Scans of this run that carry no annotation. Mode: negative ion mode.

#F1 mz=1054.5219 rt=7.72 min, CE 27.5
80.0344: 4
91.9760: 47
112.9871: 100
160.1752: 5
180.9750: 9
232.2488: 6
393.7601: 6
607.2717: 6
810.2467: 6
874.2224: 6

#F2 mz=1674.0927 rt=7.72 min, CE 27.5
141.4786: 52
141.9905: 53
181.8850: 73
302.8989: 90
460.6689: 85
624.4099: 94
661.1829: 100

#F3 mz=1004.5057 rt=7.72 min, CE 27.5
91.9745: 49
112.9871: 100
199.8122: 8
232.2843: 9
367.8107: 10
866.4777: 10

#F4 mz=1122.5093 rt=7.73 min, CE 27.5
91.9741: 27
92.0912: 6
101.8997: 6
112.9872: 100
146.9643: 7
180.9748: 14
320.9050: 11
561.2278: 9
660.6714: 9
797.3813: 9

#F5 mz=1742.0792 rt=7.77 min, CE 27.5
205.3051: 59
357.5885: 75
533.4326: 90
568.4648: 85
854.8857: 92
877.3392: 85
1060.2974: 94
1605.4023: 100

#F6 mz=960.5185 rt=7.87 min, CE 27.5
91.9722: 41
91.9782: 50
112.9871: 100
124.1552: 20
136.9504: 22
165.8431: 20
437.3012: 23
531.8101: 24
606.0178: 27

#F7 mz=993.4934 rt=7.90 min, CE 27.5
91.9760: 60
152.9969: 10
241.0125: 20
255.2333: 29
267.9554: 7
303.2332: 34
391.2274: 21
553.2811: 9
601.2832: 10
857.5162: 100

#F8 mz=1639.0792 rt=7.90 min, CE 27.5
223.0004: 6
241.0128: 21
255.2338: 28
303.2336: 32
391.2250: 11
553.2787: 12
624.7145: 5
857.5205: 100
858.5250: 5
1417.1975: 6

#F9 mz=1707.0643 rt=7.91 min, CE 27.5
151.9610: 4
241.0126: 19
255.2337: 21
264.1488: 5
303.2334: 20
334.5635: 7
336.7833: 7
391.2261: 10
857.5178: 100
1090.2996: 11

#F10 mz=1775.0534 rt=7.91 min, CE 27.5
239.5347: 9
241.0128: 22
245.8543: 9
255.2339: 12
303.2338: 24
383.1251: 9
391.2262: 13
610.8236: 13
857.5164: 100
858.5329: 53

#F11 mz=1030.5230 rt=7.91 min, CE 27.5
91.9722: 14
91.9782: 16
107.0719: 8
112.9872: 100
176.9335: 7
405.3937: 8
428.2726: 9
701.5741: 8

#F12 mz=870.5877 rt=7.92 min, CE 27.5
74.9238: 7
89.0251: 100
91.9768: 31
97.8958: 7
116.8406: 9
240.1875: 9
279.2334: 24
380.6764: 9

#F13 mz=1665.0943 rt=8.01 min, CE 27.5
241.0125: 41
281.2489: 54
303.2333: 35
417.2444: 22
675.5767: 16
877.3693: 17
883.5323: 100
884.5400: 75
1100.1990: 17
1214.0638: 18

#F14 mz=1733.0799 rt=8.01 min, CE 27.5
241.0122: 20
281.2493: 33
303.2322: 25
579.2944: 27
641.5034: 17
663.0701: 18
883.5380: 100
998.7391: 22
1181.4208: 21
1374.5421: 19

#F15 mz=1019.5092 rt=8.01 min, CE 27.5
91.9733: 64
152.9967: 25
241.0133: 34
281.2492: 49
303.2313: 48
416.3255: 23
417.2426: 29
655.3596: 23
883.5361: 100
1012.4131: 24

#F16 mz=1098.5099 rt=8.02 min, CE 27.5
91.9734: 47
91.9797: 20
112.9869: 100
180.9748: 10
202.9236: 10
236.9583: 10
266.9474: 10
333.7108: 11
341.6840: 11
550.7073: 14

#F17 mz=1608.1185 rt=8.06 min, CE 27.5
149.9850: 5
154.4027: 4
164.4747: 6
279.2333: 100
285.7939: 6
295.8830: 6
326.8290: 6
504.3072: 9
606.8334: 9
766.5408: 32

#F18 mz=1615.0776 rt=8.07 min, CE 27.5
241.0123: 21
255.2338: 21
279.2320: 22
500.5249: 9
525.5742: 9
553.2828: 13
567.1520: 9
597.9999: 9
833.5178: 100
841.5029: 9

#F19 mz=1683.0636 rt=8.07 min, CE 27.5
241.0114: 21
255.2337: 18
279.2332: 14
314.1223: 13
344.8522: 16
391.2268: 16
523.7018: 13
784.7335: 17
833.5196: 100
1100.6271: 16

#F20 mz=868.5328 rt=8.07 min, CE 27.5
70.0965: 8
91.9774: 33
112.9870: 100
211.1579: 10
411.7058: 12
565.7250: 10
693.7175: 13

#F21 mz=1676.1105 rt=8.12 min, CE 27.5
295.3909: 72
333.9299: 79
376.9874: 72
490.9089: 84
525.1895: 95
533.0087: 74
780.3000: 90
970.0070: 100

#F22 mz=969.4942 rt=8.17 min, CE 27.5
91.9739: 64
199.1394: 14
241.0127: 31
255.2326: 30
279.2333: 38
323.8396: 18
332.3883: 15
602.2778: 17
833.5209: 100

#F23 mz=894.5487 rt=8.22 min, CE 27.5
91.9720: 10
91.9780: 18
112.0744: 6
112.9870: 100
267.7278: 7
333.8073: 6
418.2162: 6
768.6638: 7

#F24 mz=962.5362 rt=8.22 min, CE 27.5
91.9737: 36
112.9870: 100
153.8475: 8
242.0884: 11
298.1408: 9
666.8098: 8

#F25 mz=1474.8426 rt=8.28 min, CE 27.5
136.8789: 31
216.2555: 32
306.0822: 100
326.1512: 35
461.4131: 31
666.9256: 31
696.0724: 31
759.4579: 39
857.9747: 33
1474.8517: 58

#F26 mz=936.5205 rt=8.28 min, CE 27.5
91.9756: 39
112.9871: 100
623.7773: 10
654.9140: 8
921.4722: 9

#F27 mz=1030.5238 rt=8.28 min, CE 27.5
76.0868: 11
91.9768: 59
110.1248: 12
112.9870: 100
122.0812: 16
140.1227: 13
375.7719: 13

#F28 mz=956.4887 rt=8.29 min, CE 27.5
73.0031: 19
91.9712: 29
91.9772: 100
239.9753: 22
255.2327: 41
283.2436: 35
327.2344: 43
507.9724: 23
508.2991: 26
601.8516: 35

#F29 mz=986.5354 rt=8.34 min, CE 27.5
91.9748: 15
112.9871: 100
122.8404: 3
177.7961: 4
520.1813: 5
567.1000: 4
728.5007: 4
849.5562: 5
900.3897: 4
927.0610: 5

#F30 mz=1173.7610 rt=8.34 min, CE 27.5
91.9745: 46
257.1549: 15
410.1656: 9
465.4624: 9
482.9028: 10
488.4602: 10
612.1014: 9
786.6472: 9
900.4340: 10
1173.7605: 100

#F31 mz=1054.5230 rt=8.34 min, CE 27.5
80.9874: 14
90.8994: 16
91.9742: 100
110.1474: 16
112.9869: 99
129.1547: 16
188.1666: 17
363.2579: 21
461.3173: 18
621.2382: 18

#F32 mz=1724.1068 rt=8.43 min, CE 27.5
135.5942: 30
172.4565: 45
187.2230: 42
237.8558: 45
255.2312: 61
260.7454: 53
327.2349: 100
334.6717: 50
589.3837: 65
1310.2385: 68

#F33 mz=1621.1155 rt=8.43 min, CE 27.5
112.9869: 61
168.0444: 11
255.2329: 11
279.2338: 16
327.2360: 12
420.4247: 11
687.5468: 100
898.0374: 13
1048.8165: 16
1193.0911: 18

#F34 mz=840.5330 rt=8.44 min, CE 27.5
91.9742: 51
110.1024: 11
255.2334: 100
283.2444: 51
327.2335: 100
380.2480: 15
389.4099: 12
563.8929: 14
590.6955: 15

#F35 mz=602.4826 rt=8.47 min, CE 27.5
50.0516: 4
91.9767: 19
134.8431: 5
145.0129: 5
187.0826: 5
434.3669: 5
602.4834: 100

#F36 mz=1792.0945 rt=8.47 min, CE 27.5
227.9426: 58
294.5574: 73
471.7930: 67
551.1184: 67
647.5077: 81
734.3513: 83
959.3479: 90
1324.2920: 97
1349.4343: 100
1440.5336: 84

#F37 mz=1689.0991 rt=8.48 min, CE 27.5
119.3085: 44
214.4846: 69
247.8244: 55
252.7899: 60
602.3925: 92
845.1713: 80
1292.3458: 89
1510.6771: 100

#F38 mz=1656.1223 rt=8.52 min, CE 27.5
168.0440: 6
255.2333: 86
256.2371: 18
283.2428: 37
284.2467: 9
327.2331: 100
328.2373: 25
480.3100: 17
790.5391: 36
791.5439: 25

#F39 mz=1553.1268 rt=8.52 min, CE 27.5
168.0442: 18
255.2331: 4
296.0366: 2
327.2339: 8
366.5522: 2
525.0617: 2
687.5452: 100
688.5486: 73
790.5426: 5
1137.7288: 2

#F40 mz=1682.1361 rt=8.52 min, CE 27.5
255.2334: 37
281.2484: 44
283.2425: 34
327.2330: 100
327.2700: 7
480.3125: 12
506.3256: 10
790.5387: 23
816.5547: 25
1193.3009: 6

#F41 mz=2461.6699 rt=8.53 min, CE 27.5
213.7481: 11
226.6708: 12
255.2329: 69
283.2434: 38
304.2421: 12
320.7615: 13
327.2324: 100
715.8932: 18
790.5400: 74
1560.0361: 21

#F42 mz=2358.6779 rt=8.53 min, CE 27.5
168.0443: 8
255.2328: 8
327.2331: 14
491.1047: 5
625.6898: 6
687.5452: 100
688.5532: 22
790.5449: 8
1374.6853: 7
1604.5623: 7

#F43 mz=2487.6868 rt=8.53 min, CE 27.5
255.2332: 44
281.2488: 27
283.2435: 44
327.2341: 100
785.3055: 24
790.5414: 58
816.5511: 33
891.7839: 19
1516.0333: 22
2007.8611: 24

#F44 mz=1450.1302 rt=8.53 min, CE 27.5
149.1731: 6
168.0448: 13
238.9976: 7
598.3890: 6
687.5472: 100

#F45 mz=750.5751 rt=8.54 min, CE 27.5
78.9594: 5
91.9752: 28
168.0441: 18
169.0481: 4
170.0491: 6
227.2023: 68
255.2333: 100
688.5499: 5
689.5523: 6
690.5573: 39

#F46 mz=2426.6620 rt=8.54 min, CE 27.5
201.8609: 21
297.3373: 23
353.9440: 22
505.8398: 27
687.5483: 100
1095.6418: 33
1527.6779: 40

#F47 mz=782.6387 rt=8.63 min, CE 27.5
78.9594: 13
91.9763: 3
122.9865: 1
168.0441: 51
722.6171: 100

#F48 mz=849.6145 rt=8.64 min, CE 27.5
76.0515: 6
76.0559: 6
78.9596: 19
91.9740: 32
112.9869: 12
168.0441: 61
255.2347: 9
789.5911: 100

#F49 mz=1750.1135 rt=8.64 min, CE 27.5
126.5279: 47
156.0210: 62
217.9310: 75
251.0491: 68
336.2393: 83
386.5272: 79
843.8310: 100

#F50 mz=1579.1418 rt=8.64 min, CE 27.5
109.8846: 6
168.0436: 16
205.8500: 11
304.7908: 14
405.5041: 12
442.1971: 14
687.5469: 100
1350.8433: 18
1351.2163: 16

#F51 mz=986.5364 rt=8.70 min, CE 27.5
91.9754: 30
112.9872: 100
180.9737: 6
378.3386: 5
520.6935: 5
807.3868: 5

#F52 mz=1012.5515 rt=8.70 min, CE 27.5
91.9742: 77
112.9870: 100
219.7545: 8
387.9701: 10
757.8839: 11

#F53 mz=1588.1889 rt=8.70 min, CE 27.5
239.5413: 8
289.0684: 9
316.7655: 8
436.2961: 8
476.2884: 9
505.2978: 10
543.8953: 10
722.6169: 100
1433.8352: 11
1514.6932: 12

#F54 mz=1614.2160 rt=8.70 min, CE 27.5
260.9803: 20
370.3042: 26
518.2312: 22
606.1164: 25
722.6171: 77
723.6258: 100
984.1266: 26
1120.9036: 32
1271.9674: 27
1397.6400: 26

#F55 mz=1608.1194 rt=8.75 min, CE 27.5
168.0434: 2
224.0700: 2
255.2059: 1
255.2334: 40
259.2432: 6
303.2331: 100
462.2993: 2
480.3098: 9
766.5401: 35

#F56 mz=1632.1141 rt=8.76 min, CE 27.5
255.2328: 85
256.2379: 23
283.2434: 26
303.2339: 100
304.2377: 23
327.2334: 53
766.5401: 33
790.5479: 26
1047.0522: 24
1494.9730: 24

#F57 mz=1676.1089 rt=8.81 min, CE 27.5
178.2400: 19
193.1361: 17
201.4545: 20
201.6161: 17
255.2330: 40
303.2335: 100
428.1508: 23
766.5385: 32
1297.8296: 23
1366.6024: 26

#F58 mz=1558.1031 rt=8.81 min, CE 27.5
253.2188: 77
255.2331: 100
259.2986: 12
281.2495: 12
303.2335: 98
381.8558: 12
459.5880: 13
716.5248: 38
727.1328: 15
766.5408: 28

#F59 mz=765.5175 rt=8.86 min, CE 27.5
91.9711: 25
91.9775: 100
140.8412: 17
186.1918: 14
211.7930: 14
256.2361: 22
257.2396: 16
280.1489: 16
303.2331: 30
408.0097: 15

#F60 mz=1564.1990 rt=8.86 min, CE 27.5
159.9529: 19
236.8489: 25
317.9627: 25
387.3444: 24
438.3026: 26
505.0997: 25
537.7818: 25
553.4355: 24
595.6877: 27
722.6169: 100

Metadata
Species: Mus musculus
Mass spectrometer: Thermo Q Exactive Orbitrap
Material: blood plasma
Medium: control diet
Treatment: vehicle
Sample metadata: sample source: Plasma; diet: ctrl
Study: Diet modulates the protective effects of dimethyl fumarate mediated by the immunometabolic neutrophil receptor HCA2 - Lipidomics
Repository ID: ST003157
